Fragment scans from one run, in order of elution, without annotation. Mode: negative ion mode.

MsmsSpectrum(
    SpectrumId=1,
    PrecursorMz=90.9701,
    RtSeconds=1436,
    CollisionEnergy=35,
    ions=[(90.9702,100),(50.0024,28),(74.9896,7),(64.0181,5),(65.0134,2),(87.0261,1),(69.8982,1),(61.8975,1),(64.0055,1)]
)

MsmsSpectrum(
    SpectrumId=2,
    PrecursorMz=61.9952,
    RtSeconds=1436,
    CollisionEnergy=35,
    ions=[(61.9872,100),(61.9952,74),(60.9919,1)]
)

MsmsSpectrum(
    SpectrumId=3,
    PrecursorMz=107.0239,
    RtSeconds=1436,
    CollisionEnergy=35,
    ions=[(65.0133,100),(65.9973,27),(107.0240,19),(64.0055,9),(66.0085,5)]
)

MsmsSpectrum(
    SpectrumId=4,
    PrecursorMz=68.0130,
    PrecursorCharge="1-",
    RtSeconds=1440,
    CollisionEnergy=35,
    ions=[(68.0130,100),(50.0024,36),(65.9974,3)]
)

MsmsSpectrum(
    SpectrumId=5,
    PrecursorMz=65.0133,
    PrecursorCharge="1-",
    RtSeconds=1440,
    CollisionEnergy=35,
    ions=[(65.0133,100),(64.0055,4)]
)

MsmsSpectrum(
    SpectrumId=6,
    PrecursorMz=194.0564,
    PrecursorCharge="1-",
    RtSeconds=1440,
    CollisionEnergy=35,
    ions=[(194.0565,100),(123.0553,71),(110.0237,68),(137.0347,68),(109.0397,66),(167.0454,63),(130.9915,63),(68.0130,58),(65.9974,57),(96.0079,55),(176.0456,54),(125.0346,53),(149.0347,52),(98.0234,49),(124.0505,47),(95.0238,47),(65.0133,47),(97.0395,44),(151.0504,43),(134.0350,43),(81.0446,41),(164.0459,40),(91.0289,39),(82.0397,39),(110.0348,38),(152.0457,38),(67.0290,37),(121.0397,35),(153.0296,33),(107.0240,32),(82.0285,32),(119.0240,31),(111.0189,31),(94.0287,28),(136.0508,28),(126.0185,27)]
)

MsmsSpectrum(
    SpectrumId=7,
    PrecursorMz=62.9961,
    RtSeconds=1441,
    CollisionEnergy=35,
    ions=[(62.9962,100)]
)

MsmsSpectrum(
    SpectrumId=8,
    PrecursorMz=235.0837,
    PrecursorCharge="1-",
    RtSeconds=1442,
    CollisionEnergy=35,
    ions=[(109.0398,100),(206.9522,84),(65.9973,76),(220.1466,73),(235.0840,72),(148.0506,71),(65.0133,70),(95.0238,67),(208.0733,62),(97.0395,62),(133.0396,61),(81.0446,56),(222.2184,52),(83.0237,51),(67.0289,50),(137.0345,50),(68.0130,48),(113.0345,47),(124.0505,46),(94.0285,45),(125.0345,44),(108.9884,44),(82.0286,44),(192.0771,43),(96.0080,43),(164.0455,43),(71.9698,42),(178.0619,41),(207.1388,40),(181.0513,39),(176.0452,39),(86.0235,39),(208.9506,39),(166.0612,37),(109.0039,35),(123.0188,34)]
)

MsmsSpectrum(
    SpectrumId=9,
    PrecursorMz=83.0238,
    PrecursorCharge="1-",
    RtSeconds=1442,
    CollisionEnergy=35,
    ions=[(83.0239,100),(65.0133,5),(68.0004,2),(65.9974,1)]
)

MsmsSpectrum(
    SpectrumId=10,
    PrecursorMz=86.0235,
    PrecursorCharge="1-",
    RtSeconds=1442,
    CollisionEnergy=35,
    ions=[(86.0236,100),(57.9922,4),(58.0286,3),(68.0130,3),(59.0127,1),(78.9956,1)]
)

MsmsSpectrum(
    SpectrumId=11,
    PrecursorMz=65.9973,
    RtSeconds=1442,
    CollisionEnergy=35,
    ions=[(66.0085,100),(65.9974,95),(66.0337,1)]
)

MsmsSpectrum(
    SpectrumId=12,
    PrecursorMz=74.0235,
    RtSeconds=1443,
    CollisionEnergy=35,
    ions=[(74.0236,100),(57.9922,89),(59.9841,10),(59.0126,4)]
)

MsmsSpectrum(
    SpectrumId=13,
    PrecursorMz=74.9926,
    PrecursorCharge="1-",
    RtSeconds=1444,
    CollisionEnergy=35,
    ions=[(74.9926,100),(57.9923,1),(72.9919,1)]
)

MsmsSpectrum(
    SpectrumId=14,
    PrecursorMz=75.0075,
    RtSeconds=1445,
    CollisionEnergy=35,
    ions=[(75.0076,100),(72.9919,5),(57.9923,5)]
)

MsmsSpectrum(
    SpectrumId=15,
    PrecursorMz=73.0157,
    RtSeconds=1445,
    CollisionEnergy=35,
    ions=[(73.0157,100),(57.9922,9),(56.0130,2),(66.6969,1),(61.9459,1),(53.2690,1),(66.1138,1),(63.0058,1),(61.9292,1),(54.3748,1),(64.5080,1),(67.3935,1)]
)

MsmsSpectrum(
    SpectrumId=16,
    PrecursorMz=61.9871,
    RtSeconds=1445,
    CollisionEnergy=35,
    ions=[(61.9872,100),(61.9953,72),(60.9919,1)]
)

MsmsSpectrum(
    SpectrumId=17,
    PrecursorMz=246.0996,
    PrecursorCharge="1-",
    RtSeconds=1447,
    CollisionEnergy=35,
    ions=[(74.9926,100),(148.0506,92),(219.0881,91),(134.0349,81),(246.0995,81),(190.9740,70),(65.0133,62),(160.0506,58),(106.0399,56),(219.0524,54),(107.0240,51),(133.0398,51),(178.0615,49),(121.0396,49),(189.0780,47),(146.0350,47),(177.0774,46),(65.9973,45),(105.0445,44),(82.0398,43),(150.0296,43),(68.0130,42),(81.0445,42),(203.0930,42),(58.9584,39),(61.9872,39),(82.0286,37),(203.0568,36),(239.9293,35),(158.0349,35),(205.0723,35),(151.0503,34),(76.9513,33),(239.7659,32),(58.8873,31),(53.0750,30)]
)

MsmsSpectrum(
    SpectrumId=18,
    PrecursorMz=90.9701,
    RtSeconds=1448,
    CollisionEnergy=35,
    ions=[(90.9702,100),(50.0024,27),(74.9896,10),(64.0181,5),(65.0134,3),(64.0056,2),(66.9700,2),(61.9380,1)]
)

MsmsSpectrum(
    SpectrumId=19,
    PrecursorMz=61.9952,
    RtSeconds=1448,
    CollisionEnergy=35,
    ions=[(61.9872,100),(61.9953,67),(60.9920,1)]
)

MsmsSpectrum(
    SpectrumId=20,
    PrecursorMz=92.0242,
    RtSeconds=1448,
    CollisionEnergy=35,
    ions=[(65.0133,100),(92.0242,37)]
)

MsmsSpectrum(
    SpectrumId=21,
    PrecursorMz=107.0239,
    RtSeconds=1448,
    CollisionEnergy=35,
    ions=[(65.0133,100),(65.9973,33),(107.0240,19),(64.0055,9),(66.0086,6)]
)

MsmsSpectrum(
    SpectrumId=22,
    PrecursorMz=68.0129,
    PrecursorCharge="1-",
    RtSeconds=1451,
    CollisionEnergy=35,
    ions=[(68.0130,100),(50.0024,38),(65.9973,3)]
)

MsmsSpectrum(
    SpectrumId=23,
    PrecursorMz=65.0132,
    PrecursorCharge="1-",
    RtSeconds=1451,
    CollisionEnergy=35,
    ions=[(65.0133,100),(64.0055,4)]
)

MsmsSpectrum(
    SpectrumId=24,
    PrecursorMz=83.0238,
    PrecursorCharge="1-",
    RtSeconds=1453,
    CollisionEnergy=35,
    ions=[(83.0239,100),(65.0133,4),(68.0004,2),(65.9973,2)]
)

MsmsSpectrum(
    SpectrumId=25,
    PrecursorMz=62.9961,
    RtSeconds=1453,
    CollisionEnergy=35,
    ions=[(62.9962,100)]
)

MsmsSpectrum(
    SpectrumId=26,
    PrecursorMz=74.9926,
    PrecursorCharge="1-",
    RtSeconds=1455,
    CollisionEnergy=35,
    ions=[(74.9926,100),(72.9920,1),(57.9923,1)]
)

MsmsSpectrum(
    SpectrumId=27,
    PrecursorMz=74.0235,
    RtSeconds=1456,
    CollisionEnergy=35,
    ions=[(74.0235,100),(57.9922,91),(59.9841,10)]
)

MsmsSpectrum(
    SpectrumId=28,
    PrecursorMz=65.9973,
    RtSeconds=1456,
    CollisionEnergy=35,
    ions=[(66.0085,100),(65.9974,97)]
)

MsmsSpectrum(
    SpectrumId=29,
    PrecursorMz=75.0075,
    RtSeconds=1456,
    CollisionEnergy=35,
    ions=[(75.0075,100),(57.9922,6),(72.9919,6)]
)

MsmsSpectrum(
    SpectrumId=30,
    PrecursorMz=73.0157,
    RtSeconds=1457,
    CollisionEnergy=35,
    ions=[(73.0157,100),(57.9923,9),(68.9025,2),(68.9714,2),(68.8587,2),(69.0477,1),(68.8949,1),(66.1016,1)]
)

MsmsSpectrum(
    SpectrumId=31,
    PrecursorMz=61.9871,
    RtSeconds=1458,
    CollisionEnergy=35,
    ions=[(61.9872,100),(61.9952,69),(60.9919,1)]
)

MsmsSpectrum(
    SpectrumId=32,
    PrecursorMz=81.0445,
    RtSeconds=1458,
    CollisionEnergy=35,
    ions=[(81.0446,100),(65.0133,15),(64.0181,5),(63.9613,1)]
)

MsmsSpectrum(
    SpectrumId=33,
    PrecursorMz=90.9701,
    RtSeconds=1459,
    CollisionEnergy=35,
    ions=[(90.9702,100),(50.0024,28),(74.9896,9),(64.0180,7),(65.0133,4)]
)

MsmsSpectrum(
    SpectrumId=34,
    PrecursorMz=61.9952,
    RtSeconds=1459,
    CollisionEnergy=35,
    ions=[(61.9872,100),(61.9952,74),(60.9919,1)]
)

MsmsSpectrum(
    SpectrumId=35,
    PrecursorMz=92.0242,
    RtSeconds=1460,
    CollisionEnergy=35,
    ions=[(65.0133,100),(92.0242,37)]
)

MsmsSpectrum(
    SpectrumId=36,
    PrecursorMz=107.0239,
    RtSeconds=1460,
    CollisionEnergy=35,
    ions=[(65.0133,100),(65.9973,39),(107.0240,21),(64.0055,9),(66.0085,6)]
)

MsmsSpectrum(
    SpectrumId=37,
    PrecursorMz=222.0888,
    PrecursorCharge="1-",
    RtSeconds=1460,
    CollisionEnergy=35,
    ions=[(74.9925,100),(208.9471,93),(148.9607,79),(65.9973,77),(109.0396,65),(122.0350,57),(152.0456,55),(121.0397,54),(110.0234,53),(182.9579,50),(195.0674,50),(139.0505,49),(125.0345,48),(97.0396,45),(156.9416,45),(94.0287,44),(217.9532,43),(72.9919,42),(137.0347,41),(83.0238,41),(191.9737,41),(76.9900,40),(179.0564,40),(136.0506,39),(68.0130,39),(111.0185,39),(195.9572,38),(65.0132,37),(82.0399,36),(98.0237,33),(150.0302,33),(148.0218,32),(106.0400,32),(123.0187,31),(84.0077,31),(96.0078,31)]
)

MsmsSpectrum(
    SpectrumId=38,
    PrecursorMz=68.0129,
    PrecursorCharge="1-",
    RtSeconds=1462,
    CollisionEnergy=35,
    ions=[(68.0130,100),(50.0024,32),(65.9973,3)]
)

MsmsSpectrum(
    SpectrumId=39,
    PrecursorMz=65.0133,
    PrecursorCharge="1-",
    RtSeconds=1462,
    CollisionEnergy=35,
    ions=[(65.0133,100),(64.0055,4)]
)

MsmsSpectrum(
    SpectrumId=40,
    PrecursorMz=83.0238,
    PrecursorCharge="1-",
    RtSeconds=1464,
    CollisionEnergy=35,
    ions=[(83.0239,100),(65.0133,5),(68.0004,2),(65.9974,1)]
)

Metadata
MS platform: Q Exactive
Sample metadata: material: standard mix of compounds in water; run type: standard; method: HILIC negative mode DDA; chromatography: HILIC; SeQuant ZIC- pHILIC (150 x 2.1mm,5um); sample source: Standards
Dataset: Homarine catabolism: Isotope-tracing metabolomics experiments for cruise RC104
